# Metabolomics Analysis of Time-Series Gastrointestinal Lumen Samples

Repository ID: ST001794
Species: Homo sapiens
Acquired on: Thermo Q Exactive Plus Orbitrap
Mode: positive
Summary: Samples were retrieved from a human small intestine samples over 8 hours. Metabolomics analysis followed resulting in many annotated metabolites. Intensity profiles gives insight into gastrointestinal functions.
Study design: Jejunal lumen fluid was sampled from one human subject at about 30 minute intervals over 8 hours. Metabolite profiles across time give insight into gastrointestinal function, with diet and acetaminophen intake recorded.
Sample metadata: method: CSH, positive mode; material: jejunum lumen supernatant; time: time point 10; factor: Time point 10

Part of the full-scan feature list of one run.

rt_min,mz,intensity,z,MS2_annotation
12.12,131.163,1.2e6,-,
12.13,158.028,1.9e7,-,
12.17,214.081,1.5e6,-,
12.19,392.289,6.7e6,-,
12.19,149.024,4.8e6,-,C8H5O3+
12.20,158.028,1.9e7,-,
12.25,141.001,6.5e6,-,
12.27,296.260,1.2e6,-,C18H34NO2+
12.29,149.024,4.5e6,-,C8H5O3+
12.33,282.280,1.7e6,-,FA 18:1 amide; C18H35NO [M+H]+
12.35,149.024,4.7e6,-,C8H5O3+
12.35,280.265,1.3e6,-,
12.39,158.028,1.9e7,-,
12.39,369.353,1.4e7,1,C27H45+
12.39,1045.010,5.3e6,1,
12.39,1049.965,2.3e6,1,
12.39,1115.088,2.0e6,1,
12.39,1129.104,1.4e6,1,
12.44,478.391,2.0e7,1,C29H52NO4+
12.44,464.375,2.0e6,1,
12.44,492.407,1.4e7,1,
12.44,149.024,4.5e6,-,C8H5O3+
12.47,857.742,1.2e6,1,
12.53,149.024,4.8e6,-,C8H5O3+
12.54,131.163,1.5e6,-,
12.59,159.012,2.6e6,1,
12.60,214.086,2.8e6,-,
12.61,228.106,1.7e6,1,
12.67,139.124,1.4e6,1,C8H15N2+
12.68,130.160,2.4e7,1,C8H20N+
12.69,226.952,6.3e6,1,
12.69,430.915,3.3e6,1,
12.69,362.928,2.6e6,1,
12.69,498.903,2.5e6,1,
12.69,566.891,2.4e6,1,
12.69,702.866,2.2e6,1,
12.69,634.879,2.1e6,-,
12.69,236.073,2.1e6,-,
12.69,770.854,2.0e6,1,
12.69,838.843,1.8e6,1,
12.69,906.830,1.3e6,-,
12.70,186.059,1.2e7,1,
12.78,141.001,5.1e6,-,
12.88,130.160,2.4e6,-,C8H20N+
12.96,130.160,1.9e6,-,C8H20N+
